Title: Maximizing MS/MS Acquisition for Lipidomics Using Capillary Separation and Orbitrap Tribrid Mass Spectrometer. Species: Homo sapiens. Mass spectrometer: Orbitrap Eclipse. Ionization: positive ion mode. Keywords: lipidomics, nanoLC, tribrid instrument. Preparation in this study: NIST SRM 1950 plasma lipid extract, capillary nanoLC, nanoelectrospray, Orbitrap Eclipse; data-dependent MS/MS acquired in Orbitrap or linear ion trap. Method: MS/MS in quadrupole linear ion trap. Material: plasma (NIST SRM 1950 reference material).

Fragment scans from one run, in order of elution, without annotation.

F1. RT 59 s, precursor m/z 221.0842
54.930/0.017;56.958/0.029;58.992/0.022;69.033/0.030;72.989/0.152;74.028/0.021;74.977/0.044;81.002/0.026;83.044/0.015;90.993/0.157;92.051/0.021;93.066/0.097;95.068/0.044;107.065/0.037;109.075/0.017;121.075/0.046;123.005/0.025;125.132/0.017;135.065/0.020;138.992/0.018;145.033/0.019;148.986/1.000;163.003/0.018;165.087/0.025;176.978/0.078;205.079/0.040;208.813/0.026;209.131/0.027

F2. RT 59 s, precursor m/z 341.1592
54.897/0.113;56.943/0.369;69.002/0.061;71.052/0.171;73.052/1.000;74.022/0.226;83.085/0.115;85.072/0.140;89.051/0.046;91.093/0.729;92.082/0.231;99.028/0.723;100.014/0.263;110.987/0.055;114.068/0.086;163.063/0.124;178.217/0.074;187.210/0.089;220.216/0.069;264.944/0.057;270.225/0.051;291.734/0.056;306.962/0.089;314.999/0.050;324.159/0.112;325.698/0.152;326.068/0.153;327.253/0.052

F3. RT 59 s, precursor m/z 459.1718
73.042/0.237;90.893/0.160;118.994/0.071;148.961/0.456;150.005/0.250;166.948/0.389;168.081/0.232;186.787/0.067;221.138/0.277;222.061/0.530;224.973/1.000;225.943/0.565;226.858/0.129;227.793/0.114;238.872/0.231;239.215/0.284;240.040/0.754;246.086/0.069;254.021/0.063;294.951/0.091;296.038/0.159;299.125/0.800;299.752/0.065;300.073/0.958;313.057/0.066;370.161/0.127;391.830/0.097;414.091/0.087

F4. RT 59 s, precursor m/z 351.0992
56.943/0.141;59.036/0.128;69.037/0.070;81.021/0.085;83.022/0.073;84.981/0.177;101.005/1.000;118.875/0.075;137.147/0.087;155.160/0.101;162.954/0.143;164.068/0.068;166.886/0.105;177.213/0.083;181.924/0.075;191.001/0.092;194.940/0.101;208.871/0.091;209.970/0.068;228.162/0.528;237.122/0.068;251.119/0.109;253.191/0.091;259.184/0.091;262.904/0.074;280.746/0.094;305.173/0.076;333.082/0.157

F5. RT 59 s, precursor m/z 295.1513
56.969/0.057;58.977/0.019;73.002/0.208;74.940/0.010;85.005/0.013;91.014/0.224;95.066/0.010;123.019/0.011;137.111/0.010;208.951/0.012;221.137/0.015;225.039/1.000;227.066/0.179;229.083/0.019;235.007/0.010;277.113/0.021

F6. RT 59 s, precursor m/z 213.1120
54.957/0.197;57.021/0.521;58.056/0.084;70.011/0.110;73.896/0.069;76.951/0.138;79.968/0.068;80.970/0.166;83.108/0.083;85.072/0.112;88.017/0.382;93.045/0.110;95.055/1.000;96.993/0.085;98.083/0.083;99.073/0.207;99.995/0.063;102.005/0.082;105.006/0.312;109.103/0.084;114.049/0.110;122.030/0.065;140.129/0.106;140.953/0.775;154.076/0.147;158.023/0.233;168.045/0.192;186.059/0.334

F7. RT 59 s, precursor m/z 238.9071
56.910/0.191;58.951/0.124;69.091/0.074;72.970/0.365;81.087/0.077;88.984/0.341;91.032/0.701;92.125/0.068;95.054/0.120;97.133/0.057;105.087/0.294;109.017/0.090;111.003/0.067;119.024/0.081;120.973/0.090;123.132/0.250;133.088/0.192;137.153/0.080;143.045/0.081;149.077/0.072;163.147/0.176;179.128/0.104;181.060/0.063;192.999/0.092;197.047/0.057;202.795/0.059;221.070/1.000;222.116/0.049

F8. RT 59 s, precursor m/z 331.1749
74.046/0.063;91.016/0.087;95.106/0.057;98.991/0.304;108.032/0.151;109.057/0.056;111.047/0.074;113.068/0.108;132.948/0.080;140.117/0.085;141.139/0.059;149.036/1.000;161.195/0.055;181.159/0.094;215.175/0.059;222.793/0.087;224.881/0.056;228.983/0.067;230.066/0.109;269.936/0.052;270.795/0.088;271.764/0.066;272.070/0.051;278.910/0.056;279.305/0.059;281.188/0.053;298.807/0.087;314.122/0.066

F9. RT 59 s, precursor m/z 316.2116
54.914/0.979;56.935/0.438;71.076/0.569;81.017/0.802;82.992/0.452;85.091/0.486;91.043/1.000;92.087/0.716;102.068/0.975;109.103/0.404;121.092/0.639;123.040/0.632;140.088/0.527;148.957/0.421;151.025/0.422;173.031/0.309;176.003/0.365;185.089/0.361;203.175/0.462;204.062/0.598;215.869/0.392;216.170/0.430;225.936/0.535;226.927/0.437;260.075/0.891;262.941/0.639;275.061/0.353;281.233/0.484

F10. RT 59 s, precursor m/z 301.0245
54.945/0.439;83.030/0.570;99.075/0.707;105.073/0.301;107.037/0.311;111.011/0.327;113.035/0.737;123.019/0.292;126.096/0.500;133.136/0.637;161.001/0.423;163.052/0.286;164.947/0.413;174.846/0.315;187.187/0.477;201.232/0.318;211.015/0.342;213.056/0.297;215.090/0.710;215.888/0.530;227.212/0.354;241.137/0.667;242.112/1.000;254.917/0.870;255.276/0.432;257.160/0.338;260.113/0.323;283.178/0.356

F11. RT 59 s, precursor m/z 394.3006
120.916/0.340;128.907/0.434;135.181/0.490;136.983/0.783;144.821/1.000;147.039/0.311;166.212/0.489;175.020/0.454;177.873/0.321;190.058/0.830;212.206/0.475;224.774/0.556;230.874/0.328;233.126/0.713;244.973/0.323;251.942/0.399;253.283/0.538;259.239/0.404;289.056/0.382;317.152/0.603;321.285/0.344;322.111/0.381;335.112/0.416;349.109/0.339;357.977/0.641;359.385/0.854;377.030/0.980;392.354/0.400

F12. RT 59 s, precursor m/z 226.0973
55.013/1.000;57.011/0.021;68.972/0.018;72.950/0.204;81.092/0.017;83.006/0.483;84.935/0.012;90.912/0.013;95.074/0.015;99.106/0.012;107.051/0.014;109.121/0.018;121.055/0.014;123.071/0.028;124.994/0.011;209.217/0.045

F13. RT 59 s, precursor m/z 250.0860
52.906/0.175;56.889/0.295;58.893/0.591;79.060/0.333;81.044/0.768;83.052/0.184;88.090/0.424;90.926/0.277;99.133/0.356;101.135/1.000;104.964/0.490;122.075/0.160;132.096/0.168;137.083/0.177;138.020/0.176;147.028/0.167;162.101/0.467;166.032/0.225;193.042/0.177;193.840/0.194;194.214/0.385;203.995/0.323;205.179/0.210;213.987/0.259;222.000/0.319;223.023/0.155;226.974/0.446;232.168/0.885

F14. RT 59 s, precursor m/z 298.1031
54.919/0.174;57.984/0.130;64.981/0.115;69.040/0.187;71.019/0.145;72.938/0.253;81.026/0.141;83.110/0.146;84.950/0.185;87.053/0.252;88.028/0.125;99.082/0.332;107.094/0.173;109.082/0.182;125.035/0.124;163.999/0.131;181.954/0.167;222.907/0.152;225.046/0.221;225.827/0.342;226.187/0.185;226.975/0.361;228.059/1.000;253.086/0.152;262.812/0.126;281.965/0.504;283.787/0.130;284.128/0.219

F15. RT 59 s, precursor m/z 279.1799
56.974/0.202;57.930/0.041;58.901/0.053;80.953/0.024;87.105/0.093;88.102/0.026;101.079/0.065;112.949/0.026;115.080/0.016;125.850/0.018;135.088/0.017;148.965/0.888;149.931/1.000;151.968/0.035;159.982/0.040;163.010/0.018;164.862/0.015;166.992/0.025;168.031/0.016;180.059/0.029;195.141/0.024;197.827/0.026;206.949/0.174;219.066/0.023;226.895/0.027;235.106/0.029;244.245/0.019;244.809/0.015

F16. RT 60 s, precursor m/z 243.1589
54.979/0.918;56.927/0.489;71.098/0.199;81.031/0.205;83.966/0.157;97.103/0.287;99.058/0.166;102.042/0.236;105.144/0.258;107.038/0.172;109.052/0.330;112.983/1.000;122.858/0.154;126.869/0.222;130.998/0.210;133.108/0.166;140.890/0.180;145.178/0.163;147.110/0.177;149.089/0.305;154.833/0.160;158.058/0.213;161.012/0.290;169.166/0.258;197.054/0.153;202.069/0.394;215.137/0.259;225.217/0.305

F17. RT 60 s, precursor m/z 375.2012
68.982/0.280;71.043/0.253;73.011/0.227;82.957/0.247;90.899/0.484;92.053/0.252;99.022/1.000;108.017/0.354;121.015/0.601;124.918/0.245;129.156/0.234;149.094/0.283;158.878/0.451;179.060/0.265;189.172/0.286;217.793/0.262;231.089/0.262;247.047/0.291;253.915/0.519;260.258/0.421;263.035/0.367;273.157/0.273;275.246/0.514;283.311/0.289;287.149/0.870;315.211/0.390;331.005/0.274;357.174/0.772

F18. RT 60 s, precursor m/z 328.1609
56.935/0.091;73.035/0.090;85.088/0.067;87.072/0.056;91.050/0.056;93.053/0.036;95.069/0.036;98.945/0.210;99.962/0.033;123.071/0.110;152.986/0.032;154.081/0.037;171.101/0.034;174.987/0.046;175.976/0.028;182.112/0.033;221.163/0.694;224.969/0.341;233.155/0.060;233.928/0.101;236.877/0.034;238.985/1.000;251.170/0.037;252.140/0.049;259.989/0.046;293.205/0.036;309.976/0.029;311.150/0.027

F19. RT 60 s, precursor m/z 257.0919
54.897/0.268;56.934/0.406;69.006/0.237;71.061/0.231;81.030/0.218;83.039/0.236;89.065/0.097;95.128/0.189;97.065/0.184;99.093/0.146;107.942/1.000;109.072/0.095;122.017/0.192;123.026/0.108;133.178/0.123;136.049/0.703;142.145/0.288;149.054/0.111;161.081/0.162;173.066/0.221;183.148/0.130;185.091/0.110;187.179/0.149;199.143/0.120;201.118/0.153;211.078/0.173;229.073/0.108;239.158/0.155

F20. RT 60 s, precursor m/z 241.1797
54.984/0.595;56.988/1.000;66.901/0.149;68.958/0.654;70.959/0.238;72.927/0.143;80.914/0.163;84.999/0.359;91.014/0.236;95.079/0.411;97.050/0.715;99.123/0.152;105.092/0.471;107.015/0.184;108.988/0.387;111.119/0.296;113.975/0.178;121.033/0.440;123.075/0.282;139.140/0.160;145.061/0.226;149.089/0.241;153.073/0.200;159.028/0.224;167.112/0.198;180.887/0.160;205.040/0.218;222.998/0.467

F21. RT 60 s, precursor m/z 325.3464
56.930/1.000;67.043/0.179;69.000/0.252;70.961/0.471;83.021/0.537;85.048/0.340;85.945/0.314;90.899/0.414;95.090/0.244;109.144/0.346;111.038/0.335;123.127/0.566;149.044/0.155;157.043/0.159;164.980/0.126;188.993/0.288;201.232/0.159;211.259/0.189;213.064/0.137;222.911/0.202;225.237/0.121;233.147/0.356;239.189/0.210;241.278/0.116;261.134/0.181;264.021/0.133;268.787/0.132;307.189/0.557

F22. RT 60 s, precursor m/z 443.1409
56.997/0.083;71.056/0.112;72.974/0.021;81.069/0.012;97.079/0.011;121.049/0.039;131.047/0.011;139.118/0.148;149.004/0.037;157.089/0.022;167.062/0.015;185.095/0.284;202.195/0.011;203.141/1.000;204.194/0.024;221.146/0.032;222.067/0.024;239.046/0.056;240.101/0.038;300.185/0.021;315.273/0.015;355.780/0.010

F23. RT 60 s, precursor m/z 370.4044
56.936/0.058;70.992/0.045;73.001/0.091;73.924/0.020;90.968/0.034;91.958/0.020;97.043/0.022;98.989/0.068;110.993/0.052;121.106/0.038;134.945/0.027;148.973/0.724;150.015/0.398;167.010/0.718;168.006/0.413;209.177/0.025;224.846/0.022;226.099/0.043;227.225/0.036;269.813/0.027;280.958/0.022;281.956/0.120;285.273/0.024;299.065/0.283;299.997/1.000;327.187/0.031;327.709/0.041;328.085/0.108

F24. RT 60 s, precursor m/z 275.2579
56.917/1.000;58.937/0.246;69.099/0.377;70.970/0.261;80.959/0.346;82.977/0.268;84.917/0.677;94.976/0.692;105.024/0.447;107.134/0.944;112.034/0.254;135.140/0.976;139.104/0.330;146.857/0.392;148.868/0.316;160.912/0.241;162.916/0.250;175.115/0.335;177.019/0.637;197.073/0.410;205.105/0.689;215.083/0.673;217.176/0.245;220.923/0.270;222.193/0.294;232.972/0.320;238.942/0.332;257.011/0.506

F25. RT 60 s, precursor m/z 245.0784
54.927/0.529;56.009/0.247;56.968/0.161;72.897/0.124;83.084/0.490;84.041/0.360;85.972/0.130;94.980/0.085;98.973/0.638;110.955/0.106;113.114/0.081;114.990/0.087;123.003/0.132;125.039/0.079;132.946/0.093;134.978/0.089;143.032/0.133;144.980/0.684;147.102/0.101;158.984/0.155;160.892/0.550;162.902/0.863;171.128/0.123;204.108/1.000;217.124/0.312;219.080/0.137;222.003/0.874;227.109/0.218

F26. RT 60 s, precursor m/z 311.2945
57.009/0.101;69.041/0.054;71.066/0.044;72.977/0.209;80.973/0.027;82.976/0.046;84.979/0.028;97.113/0.056;101.025/0.032;109.051/0.045;111.102/0.019;124.877/0.021;135.065/0.031;149.031/0.036;151.139/0.018;169.205/0.018;208.923/0.029;221.060/0.823;223.062/0.028;225.023/0.510;227.040/0.070;229.093/0.024;239.072/1.000;252.960/0.021;255.032/0.019;265.071/0.021;293.176/0.026;311.299/0.094

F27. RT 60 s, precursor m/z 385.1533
73.000/0.058;86.072/0.073;91.081/0.091;101.049/0.076;111.076/0.137;129.095/0.340;132.978/0.048;146.893/1.000;161.835/0.051;167.969/0.039;201.124/0.047;222.250/0.056;223.079/0.036;225.000/0.048;226.003/0.150;226.899/0.109;227.989/0.081;230.028/0.048;240.132/0.099;241.163/0.083;246.946/0.041;259.193/0.048;271.076/0.038;299.103/0.070;299.873/0.110;302.026/0.047;354.945/0.079;355.346/0.059

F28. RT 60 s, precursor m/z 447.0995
56.927/0.156;71.105/0.150;73.007/0.122;74.038/0.031;74.984/0.044;85.118/0.186;91.034/0.167;92.918/0.032;98.964/0.178;100.106/0.075;149.010/1.000;150.063/0.034;166.894/0.173;223.029/0.036;224.981/0.049;227.210/0.042;326.905/0.051;342.937/0.078;343.306/0.043;344.201/0.028;345.013/0.035;358.843/0.038;359.173/0.075;359.956/0.054;360.400/0.044;361.026/0.647;361.940/0.024;430.964/0.024

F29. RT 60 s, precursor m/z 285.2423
54.905/0.371;56.928/0.719;62.915/0.256;67.026/0.219;71.072/0.329;85.039/0.196;88.042/0.860;89.065/0.349;95.109/0.190;97.068/0.186;99.065/0.869;103.071/0.140;109.018/0.150;125.070/0.154;141.958/1.000;143.088/0.801;144.008/0.903;159.978/0.847;160.939/0.285;171.888/0.147;172.999/0.166;215.904/0.355;229.141/0.231;239.060/0.138;240.993/0.135;248.917/0.133;267.013/0.163;269.008/0.445

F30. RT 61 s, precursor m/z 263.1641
56.907/0.489;80.974/0.424;91.041/0.238;93.047/0.279;94.982/0.665;109.068/0.199;111.086/0.280;119.160/0.206;121.129/0.204;123.061/0.651;133.024/0.417;135.047/0.424;137.066/0.451;140.963/0.298;147.004/0.330;148.995/0.418;151.082/0.511;161.075/0.415;161.851/0.296;163.067/0.358;172.888/0.235;175.038/0.325;188.839/0.365;217.052/0.647;217.977/0.250;219.153/0.323;235.022/0.289;245.077/1.000

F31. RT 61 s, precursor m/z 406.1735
72.919/0.476;115.877/0.308;135.051/1.000;142.017/0.404;162.902/0.332;167.021/0.552;179.130/0.943;183.226/0.341;215.077/0.385;215.747/0.305;225.214/0.301;226.972/0.833;228.108/0.477;229.087/0.894;241.023/0.628;243.249/0.559;284.863/0.984;285.935/0.412;290.802/0.294;299.199/0.324;302.921/0.548;325.381/0.769;331.906/0.539;347.943/0.377;352.048/0.303;374.126/0.606;389.013/0.739;404.387/0.316

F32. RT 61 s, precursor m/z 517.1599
72.959/0.111;90.974/0.213;114.999/0.057;148.978/0.060;221.066/0.756;225.029/0.910;226.884/0.107;228.941/0.075;231.109/0.051;239.017/1.000;252.994/0.058;261.987/0.068;284.931/0.102;295.155/0.164;313.225/0.053;343.165/0.067;348.898/0.070;355.181/0.195;359.055/0.133;399.161/0.069;429.007/0.058;438.982/0.078;448.129/0.075;448.931/0.094;449.277/0.122;453.943/0.055;470.888/0.053;500.360/0.051

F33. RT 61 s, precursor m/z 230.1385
54.903/0.221;56.000/0.184;56.960/0.183;69.060/0.419;70.046/0.169;81.116/0.179;83.119/0.167;87.976/0.165;89.001/0.339;92.985/0.166;97.031/0.192;99.989/1.000;101.004/0.794;108.023/0.375;108.990/0.695;111.089/0.205;115.059/0.270;122.031/0.315;148.095/0.454;149.136/0.295;153.017/0.224;156.095/0.369;177.221/0.172;183.938/0.211;186.050/0.306;188.238/0.158;212.162/0.330;213.198/0.168

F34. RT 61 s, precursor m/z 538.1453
72.977/0.054;149.028/0.206;150.029/0.057;150.955/0.088;167.044/0.223;169.065/0.044;221.095/0.057;223.018/0.208;225.131/0.087;226.990/0.061;238.950/0.046;240.858/0.064;281.153/0.138;283.009/0.125;299.045/0.667;300.006/0.485;301.004/1.000;312.972/0.050;343.021/0.042;344.818/0.046;346.900/0.163;359.916/0.044;361.018/0.078;414.881/0.051;417.015/0.554;505.114/0.190;520.303/0.065;538.148/0.177

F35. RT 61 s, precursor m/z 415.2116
56.981/0.011;73.050/0.115;74.993/0.022;91.037/0.104;119.133/1.000;133.096/0.022;139.170/0.014;160.998/0.014;199.089/0.016;217.213/0.010;220.828/0.010;231.156/0.015;279.055/0.014;281.103/0.019;285.171/0.023;298.862/0.016;319.202/0.015;328.024/0.010;328.827/0.012;333.124/0.011;344.790/0.149;345.177/0.075;397.238/0.038;400.430/0.020

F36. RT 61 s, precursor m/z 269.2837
54.925/0.291;56.922/0.111;58.969/0.014;68.951/0.046;71.064/0.034;81.009/0.040;83.072/0.060;84.994/0.024;93.061/0.013;95.070/0.038;97.108/0.040;99.074/1.000;108.986/0.029;111.076/0.029;121.087/0.025;123.060/0.025;125.054/0.012;131.070/0.011;134.989/0.014;142.035/0.012;153.047/0.011;155.097/0.014;177.163/0.011;210.993/0.011;227.047/0.020;233.151/0.017;241.035/0.022;251.210/0.025

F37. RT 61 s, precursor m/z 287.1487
54.953/0.309;62.943/0.287;64.982/0.104;68.987/0.545;73.052/0.194;81.079/0.154;83.004/0.170;95.037/0.186;99.090/1.000;105.034/0.119;108.949/0.129;111.075/0.585;124.834/0.125;149.139/0.105;159.047/0.154;160.936/0.181;161.937/0.274;167.120/0.126;171.932/0.125;175.050/0.228;203.040/0.103;212.994/0.130;217.911/0.132;224.985/0.126;241.064/0.281;250.851/0.123;269.179/0.262;270.849/0.101

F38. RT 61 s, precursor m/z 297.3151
54.932/0.343;56.910/0.305;69.002/0.129;71.046/0.098;72.970/0.211;78.991/0.055;81.025/0.127;82.942/0.084;85.026/0.076;91.028/0.195;93.016/0.087;95.034/0.072;97.028/0.095;99.003/0.057;110.949/0.103;121.075/0.064;123.043/0.050;137.145/0.053;139.075/0.058;209.210/0.065;225.032/0.356;226.057/0.175;227.032/1.000;229.049/0.193;261.186/0.065;279.195/0.094;281.086/0.067;282.995/0.236

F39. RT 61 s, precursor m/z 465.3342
73.007/0.188;74.043/0.164;86.021/0.159;91.103/0.201;148.843/0.165;167.094/0.146;208.896/0.164;211.232/0.150;223.163/0.192;233.141/0.177;243.744/0.126;261.210/0.232;286.017/0.193;335.057/0.138;340.088/0.135;343.163/0.291;343.949/0.315;346.869/0.158;359.919/0.405;360.388/0.282;361.092/0.826;361.949/0.951;362.318/0.172;366.216/0.226;407.379/0.216;419.154/0.392;430.132/0.177;431.946/1.000

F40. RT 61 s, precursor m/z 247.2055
44.928/0.101;56.935/0.155;64.903/0.086;68.931/0.183;83.069/0.088;95.083/0.170;100.087/0.269;104.956/0.132;107.096/0.288;109.028/0.285;111.139/0.093;114.948/0.142;116.052/0.145;118.973/0.127;121.103/0.147;134.931/0.155;145.031/0.082;147.022/0.114;149.164/0.169;158.908/0.101;160.891/0.108;168.006/0.131;184.042/0.090;187.172/0.165;201.966/0.084;218.919/0.148;224.034/1.000;228.979/0.227

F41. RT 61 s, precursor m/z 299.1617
55.009/0.449;56.962/0.408;67.032/0.192;70.972/0.317;83.017/0.578;85.017/0.298;90.991/0.205;93.123/0.224;95.075/0.425;98.956/0.349;109.002/0.391;111.094/0.447;112.960/0.160;123.100/0.242;131.063/0.165;143.014/0.350;149.134/0.240;163.084/0.183;185.016/0.183;189.102/0.214;192.074/0.163;226.794/0.259;229.036/0.352;239.142/0.193;253.033/0.217;280.855/1.000;281.194/0.818;283.079/0.303

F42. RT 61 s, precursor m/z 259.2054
54.941/0.389;57.050/0.521;81.050/0.490;83.029/0.228;85.926/0.343;95.050/0.292;99.080/0.744;101.026/0.627;108.987/0.281;110.993/0.639;128.980/0.917;130.077/0.217;131.171/0.224;145.176/0.260;147.015/0.465;149.173/0.234;156.914/0.246;158.982/0.683;166.989/0.357;175.007/0.498;183.035/0.279;184.859/0.247;188.992/0.282;203.033/0.493;212.941/0.295;214.985/1.000;217.088/0.370;241.092/0.461

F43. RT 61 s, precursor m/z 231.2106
57.012/0.595;68.983/0.795;83.037/0.265;91.094/0.261;93.066/0.410;95.037/0.436;97.048/0.308;107.117/0.231;114.044/0.333;115.076/0.152;121.034/0.667;123.072/0.258;129.024/0.178;131.007/0.206;133.106/0.428;138.873/0.269;142.942/0.290;143.811/0.157;147.084/0.540;154.008/0.225;157.084/0.462;160.894/0.529;171.170/0.369;174.993/0.562;185.070/0.768;189.154/0.684;202.953/0.376;213.020/1.000

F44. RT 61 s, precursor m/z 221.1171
54.977/0.042;57.038/0.027;58.088/0.041;58.928/0.038;72.983/0.880;73.962/0.499;77.061/0.050;80.904/0.031;86.988/0.104;90.980/1.000;92.077/0.568;93.106/0.031;95.079/0.162;96.052/0.142;98.884/0.028;100.057/0.038;101.087/0.026;104.955/0.036;109.042/0.027;120.958/0.031;137.957/0.039;142.966/0.039;144.038/0.045;161.994/0.067;165.910/0.030;175.976/0.031;204.103/0.461;207.948/0.062

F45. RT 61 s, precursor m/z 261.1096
56.923/1.000;70.978/0.458;83.065/0.424;86.026/0.283;94.964/0.668;107.022/0.292;113.927/0.283;121.114/0.797;123.134/0.539;127.046/0.279;135.076/0.479;147.039/0.323;149.088/0.702;155.007/0.279;159.909/0.711;161.029/0.625;163.158/0.390;172.939/0.812;187.139/0.561;189.212/0.315;192.995/0.450;201.246/0.625;204.918/0.375;215.222/0.484;216.017/0.354;216.981/0.617;238.034/0.357;243.201/0.713

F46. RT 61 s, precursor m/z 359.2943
55.925/0.036;73.046/0.034;81.009/0.026;83.011/0.024;91.063/0.067;99.052/1.000;100.007/0.445;107.130/0.026;107.956/0.050;111.119/0.028;125.058/0.021;126.871/0.025;128.957/0.026;135.955/0.029;147.010/0.023;149.020/0.035;171.036/0.023;177.076/0.037;206.932/0.034;226.012/0.066;231.036/0.028;238.092/0.077;259.030/0.033;269.124/0.056;270.138/0.228;287.994/0.024;340.912/0.049;341.244/0.037

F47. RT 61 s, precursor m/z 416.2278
56.938/0.100;71.012/0.109;73.003/0.396;74.056/0.160;84.987/0.170;91.108/0.209;98.929/0.149;111.069/0.114;119.134/1.000;128.938/0.081;135.007/0.095;136.133/0.124;147.046/0.067;150.083/0.087;197.118/0.127;216.117/0.219;217.894/0.084;221.046/0.073;273.960/0.060;281.307/0.069;300.001/0.062;304.106/0.068;316.882/0.103;323.959/0.063;345.039/0.153;345.890/0.642;374.178/0.103;381.147/0.072

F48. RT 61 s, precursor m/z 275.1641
44.904/0.311;57.026/0.470;71.073/0.691;81.054/0.319;85.049/0.386;89.045/0.347;95.129/0.395;104.999/0.480;107.071/0.454;109.020/0.800;111.133/0.727;121.083/0.439;122.910/0.455;131.151/0.304;134.923/0.437;137.103/0.591;145.008/0.445;146.992/0.564;149.056/0.741;151.183/0.442;161.067/0.474;173.087/1.000;176.952/0.518;187.148/0.328;189.200/0.282;197.118/0.360;217.186/0.374;228.932/0.428

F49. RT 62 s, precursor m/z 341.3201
54.925/0.090;71.029/0.047;72.998/0.302;74.947/0.036;80.980/0.046;91.023/0.815;93.005/0.045;94.953/0.032;97.081/0.032;99.038/1.000;104.897/0.035;124.964/0.024;131.110/0.033;135.076/0.030;137.142/0.027;176.904/0.023;180.219/0.027;224.889/0.042;227.916/0.042;235.068/0.027;269.024/0.049;271.076/0.031;276.948/0.027;285.230/0.036;305.329/0.037;323.321/0.029;324.828/0.058;325.204/0.123

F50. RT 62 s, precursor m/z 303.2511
56.959/0.156;78.947/0.070;85.056/0.079;95.104/0.098;97.041/0.080;99.066/1.000;99.931/0.338;104.926/0.088;121.137/0.199;123.128/0.091;129.097/0.098;133.134/0.112;139.104/0.137;148.886/0.086;151.052/0.086;161.964/0.069;187.170/0.102;200.914/0.118;205.222/0.073;213.075/0.174;214.117/0.145;215.065/0.145;229.170/0.124;239.097/0.097;243.231/0.171;257.220/0.168;275.278/0.086;285.068/0.117

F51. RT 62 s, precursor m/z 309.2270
56.936/0.138;58.975/0.061;72.989/0.098;91.085/0.240;92.027/0.043;105.008/0.038;121.081/0.126;161.076/0.039;163.987/0.054;165.130/0.049;195.032/0.037;214.074/0.037;219.018/0.060;221.067/0.437;222.114/0.607;225.104/0.352;226.044/0.443;228.136/0.067;229.997/0.054;238.890/0.231;239.197/0.119;240.081/1.000;249.084/0.061;264.924/0.048;276.198/0.069;277.270/0.037;284.179/0.036;294.070/0.149
